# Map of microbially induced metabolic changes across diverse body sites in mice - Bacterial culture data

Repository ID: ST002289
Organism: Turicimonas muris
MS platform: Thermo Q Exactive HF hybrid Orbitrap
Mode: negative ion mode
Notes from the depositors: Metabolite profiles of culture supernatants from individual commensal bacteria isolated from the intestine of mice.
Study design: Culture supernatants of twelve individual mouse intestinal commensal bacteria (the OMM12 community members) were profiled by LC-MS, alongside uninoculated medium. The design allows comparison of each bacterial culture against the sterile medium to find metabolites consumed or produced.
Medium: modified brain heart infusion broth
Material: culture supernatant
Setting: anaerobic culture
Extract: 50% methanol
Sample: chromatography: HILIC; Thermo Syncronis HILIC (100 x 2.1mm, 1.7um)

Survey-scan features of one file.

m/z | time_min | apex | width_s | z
440.111 | 4.29 | 1.2e4 | 8 | -
95.050 | 4.29 | 1.1e4 | 4 | -
212.978 | 4.30 | 4.4e4 | 3 | -
168.989 | 4.30 | 4.3e4 | 4 | -
461.107 | 4.30 | 3.6e4 | 5 | 1
368.107 | 4.30 | 1.8e4 | 16 | -
101.941 | 4.30 | 1.6e4 | 34 | -
350.108 | 4.30 | 1.4e4 | 16 | -
121.971 | 4.31 | 4.2e4 | 9 | -
202.071 | 4.31 | 3.7e4 | 7 | -
421.031 | 4.31 | 2.1e4 | 7 | -
120.979 | 4.31 | 1.9e4 | 10 | -
274.985 | 4.31 | 1.6e4 | 8 | -
169.047 | 4.31 | 1.4e4 | 9 | -
197.042 | 4.32 | 7.7e4 | 9 | -
214.071 | 4.32 | 2.9e4 | 7 | -
89.040 | 4.32 | 2.8e4 | 6 | -
425.202 | 4.32 | 2.0e4 | 11 | -
79.957 | 4.32 | 1.9e4 | 8 | -
283.129 | 4.32 | 1.8e4 | 5 | -
452.152 | 4.32 | 1.6e4 | 6 | -
241.068 | 4.32 | 1.3e4 | 7 | -
228.980 | 4.32 | 1.2e4 | 9 | -
145.931 | 4.33 | 2.6e4 | 27 | -
394.000 | 4.33 | 2.6e4 | 8 | -
172.946 | 4.33 | 2.0e4 | 42 | -
396.151 | 4.34 | 6.9e4 | 6 | 1
157.872 | 4.34 | 4.7e4 | 23 | -
329.084 | 4.34 | 3.8e4 | 9 | -
369.114 | 4.34 | 3.4e4 | 28 | -
366.013 | 4.34 | 3.4e4 | 7 | -
245.077 | 4.34 | 1.5e4 | 7 | -
342.104 | 4.34 | 1.4e4 | 7 | -
412.052 | 4.34 | 1.3e4 | 15 | -
245.113 | 4.34 | 1.2e4 | 7 | -
175.957 | 4.34 | 1.1e4 | 27 | -
165.019 | 4.35 | 1.1e5 | 8 | 1
313.091 | 4.35 | 5.9e4 | 7 | 1
496.178 | 4.35 | 5.5e4 | 5 | 1
198.087 | 4.35 | 3.8e4 | 8 | -
366.107 | 4.35 | 3.3e4 | 16 | -
454.137 | 4.35 | 2.4e4 | 6 | -
159.869 | 4.35 | 1.7e4 | 36 | -
224.936 | 4.35 | 1.2e4 | 28 | -
229.915 | 4.35 | 1.1e4 | 46 | -
59.971 | 4.35 | 1.1e4 | 7 | -
270.941 | 4.37 | 3.3e4 | 30 | -
259.129 | 4.37 | 2.7e4 | 9 | -
306.093 | 4.37 | 1.6e4 | 28 | -
149.027 | 4.37 | 1.2e4 | 94 | -
297.069 | 4.38 | 8.5e4 | 6 | 1
314.098 | 4.38 | 8.2e4 | 7 | 1
146.045 | 4.38 | 7.6e4 | 9 | -
300.098 | 4.38 | 7.0e4 | 5 | -
425.239 | 4.38 | 5.9e4 | 8 | 1
459.171 | 4.38 | 3.0e4 | 5 | -
136.862 | 4.38 | 1.9e4 | 17 | -
287.040 | 4.38 | 1.6e4 | 6 | -
200.056 | 4.38 | 1.5e4 | 5 | -
101.924 | 4.38 | 1.2e4 | 43 | -
96.009 | 4.38 | 1.2e4 | 7 | -
514.187 | 4.38 | 1.2e4 | 5 | -
251.064 | 4.38 | 1.1e4 | 7 | -
104.953 | 4.38 | 1.1e4 | 42 | -
160.061 | 4.39 | 8.5e4 | 7 | -
277.072 | 4.39 | 7.2e4 | 12 | -
372.158 | 4.39 | 4.3e4 | 5 | -
298.128 | 4.39 | 4.1e4 | 5 | 1
283.067 | 4.39 | 3.8e4 | 6 | -
329.006 | 4.39 | 3.4e4 | 5 | -
336.080 | 4.39 | 2.9e4 | 6 | -
173.962 | 4.39 | 1.8e4 | 41 | -
265.058 | 4.39 | 1.7e4 | 5 | -
276.076 | 4.39 | 1.5e4 | 13 | -
189.931 | 4.40 | 1.2e4 | 43 | -
89.009 | 4.41 | 2.0e4 | 15 | -
161.997 | 4.41 | 1.7e4 | 13 | -
179.011 | 4.41 | 1.4e4 | 4 | -
243.061 | 4.42 | 6.6e4 | 8 | -
374.170 | 4.42 | 2.4e4 | 5 | -
171.029 | 4.42 | 1.8e4 | 5 | -
372.095 | 4.42 | 1.3e4 | 5 | -
224.005 | 4.42 | 1.1e4 | 3 | -
162.982 | 4.43 | 3.6e4 | 6 | -
316.897 | 4.43 | 1.4e4 | 4 | -
234.955 | 4.43 | 1.3e4 | 8 | -
181.036 | 4.43 | 1.3e4 | 6 | -
118.992 | 4.43 | 1.3e4 | 8 | -
195.106 | 4.43 | 1.2e4 | 18 | -
203.018 | 4.44 | 4.8e4 | 6 | -
92.025 | 4.44 | 4.6e4 | 6 | -
226.082 | 4.44 | 1.6e4 | 8 | -
114.056 | 4.44 | 1.5e4 | 5 | -
171.007 | 4.44 | 1.5e4 | 6 | -
136.028 | 4.46 | 5.0e4 | 6 | -
158.045 | 4.46 | 1.9e4 | 8 | -
190.071 | 4.46 | 1.8e4 | 7 | -
426.095 | 4.46 | 1.8e4 | 5 | -
202.035 | 4.46 | 1.6e4 | 5 | -
220.047 | 4.46 | 1.6e4 | 6 | -
433.168 | 4.46 | 1.1e4 | 5 | -
362.147 | 4.47 | 8.5e4 | 6 | 1
411.187 | 4.47 | 4.8e4 | 6 | 1
389.166 | 4.47 | 3.9e4 | 4 | -
394.158 | 4.47 | 1.5e4 | 5 | -
454.083 | 4.47 | 1.4e4 | 4 | -
348.152 | 4.47 | 1.1e4 | 5 | -
421.181 | 4.48 | 9.4e4 | 4 | 1
341.043 | 4.48 | 2.6e4 | 4 | -
483.244 | 4.48 | 2.6e4 | 4 | -
568.296 | 4.48 | 1.9e4 | 3 | -
348.116 | 4.48 | 1.8e4 | 5 | -
144.030 | 4.49 | 7.4e4 | 6 | -
309.105 | 4.49 | 6.4e4 | 5 | -
185.949 | 4.49 | 5.6e4 | 24 | -
322.103 | 4.49 | 3.7e4 | 6 | -
361.114 | 4.49 | 1.6e4 | 6 | -
284.098 | 4.49 | 1.5e4 | 32 | -
238.128 | 4.49 | 1.3e4 | 15 | -
430.028 | 4.49 | 1.3e4 | 46 | -
324.092 | 4.49 | 1.1e4 | 5 | -
159.029 | 4.50 | 2.5e4 | 7 | -
312.074 | 4.50 | 1.3e4 | 6 | -
157.871 | 4.51 | 4.2e4 | 6 | -
199.108 | 4.51 | 2.9e4 | 8 | -
115.020 | 4.51 | 1.4e4 | 20 | -
102.948 | 4.53 | 5.4e4 | 24 | -
443.190 | 4.53 | 1.8e4 | 9 | -
144.943 | 4.53 | 1.5e4 | 20 | -
398.090 | 4.53 | 1.3e4 | 29 | -
141.959 | 4.53 | 1.3e4 | 30 | -
220.813 | 4.54 | 7.1e4 | 11 | -
185.949 | 4.54 | 6.0e4 | 6 | -
246.846 | 4.54 | 2.8e4 | 12 | -
244.849 | 4.54 | 2.7e4 | 14 | -
267.856 | 4.54 | 2.5e4 | 25 | -
222.810 | 4.54 | 2.1e4 | 11 | -
180.899 | 4.54 | 2.0e4 | 25 | -
258.915 | 4.54 | 1.6e4 | 21 | -
229.938 | 4.54 | 1.4e4 | 34 | -
167.836 | 4.54 | 1.1e4 | 9 | -
214.082 | 4.55 | 1.1e5 | 7 | 1
84.990 | 4.55 | 8.4e4 | 25 | -
218.816 | 4.55 | 8.3e4 | 12 | -
134.864 | 4.55 | 5.2e4 | 41 | -
102.956 | 4.55 | 4.4e4 | 42 | -
157.036 | 4.55 | 3.3e4 | 5 | -
151.060 | 4.55 | 3.1e4 | 12 | -
180.972 | 4.55 | 1.4e4 | 6 | -
136.909 | 4.55 | 1.3e4 | 43 | -
339.198 | 4.56 | 3.4e4 | 13 | 1
134.865 | 4.56 | 3.4e4 | 10 | -
188.932 | 4.56 | 2.1e4 | 23 | -
173.056 | 4.57 | 9.2e4 | 7 | 1
143.046 | 4.57 | 1.7e4 | 6 | -
302.087 | 4.59 | 1.1e4 | 5 | -
325.183 | 4.60 | 6.4e4 | 12 | 1
348.116 | 4.60 | 6.1e4 | 4 | 1
113.035 | 4.60 | 4.9e4 | 7 | -
403.956 | 4.60 | 4.8e4 | 4 | -
197.129 | 4.60 | 3.5e4 | 5 | -
505.226 | 4.60 | 2.9e4 | 3 | -
299.077 | 4.60 | 2.9e4 | 5 | -
261.087 | 4.60 | 2.5e4 | 5 | -
526.224 | 4.60 | 2.3e4 | 5 | -
263.100 | 4.60 | 2.0e4 | 5 | -
331.150 | 4.60 | 1.7e4 | 4 | -
426.059 | 4.60 | 1.1e4 | 3 | -
336.040 | 4.60 | 1.1e4 | 3 | -
328.186 | 4.61 | 8.8e4 | 5 | 1
341.043 | 4.61 | 8.5e4 | 5 | 1
326.095 | 4.61 | 5.2e4 | 4 | -
401.959 | 4.61 | 4.4e4 | 4 | -
387.048 | 4.61 | 3.8e4 | 5 | -
242.115 | 4.61 | 3.3e4 | 5 | -
325.079 | 4.61 | 2.4e4 | 5 | -
129.975 | 4.61 | 2.3e4 | 8 | -
369.030 | 4.61 | 2.2e4 | 5 | -
332.099 | 4.61 | 1.7e4 | 29 | -
396.061 | 4.61 | 1.7e4 | 3 | -
353.131 | 4.61 | 1.6e4 | 4 | -
405.953 | 4.61 | 1.4e4 | 3 | -
157.967 | 4.61 | 1.4e4 | 24 | -
201.801 | 4.62 | 5.2e4 | 9 | -
255.821 | 4.62 | 3.1e4 | 7 | -
257.818 | 4.62 | 2.9e4 | 7 | -
207.918 | 4.62 | 2.6e4 | 5 | -
101.980 | 4.62 | 2.2e4 | 9 | -
174.001 | 4.62 | 1.2e4 | 4 | -
259.815 | 4.62 | 1.2e4 | 6 | -
132.867 | 4.63 | 8.8e4 | 41 | -
311.167 | 4.63 | 5.7e4 | 12 | 1
285.144 | 4.63 | 2.7e4 | 6 | -
193.815 | 4.63 | 2.6e4 | 10 | -
224.826 | 4.63 | 2.0e4 | 7 | -
160.841 | 4.63 | 1.9e4 | 12 | -
161.913 | 4.63 | 1.4e4 | 11 | -
273.108 | 4.63 | 1.2e4 | 9 | -
119.946 | 4.63 | 1.1e4 | 5 | -
128.007 | 4.64 | 3.8e4 | 3 | -
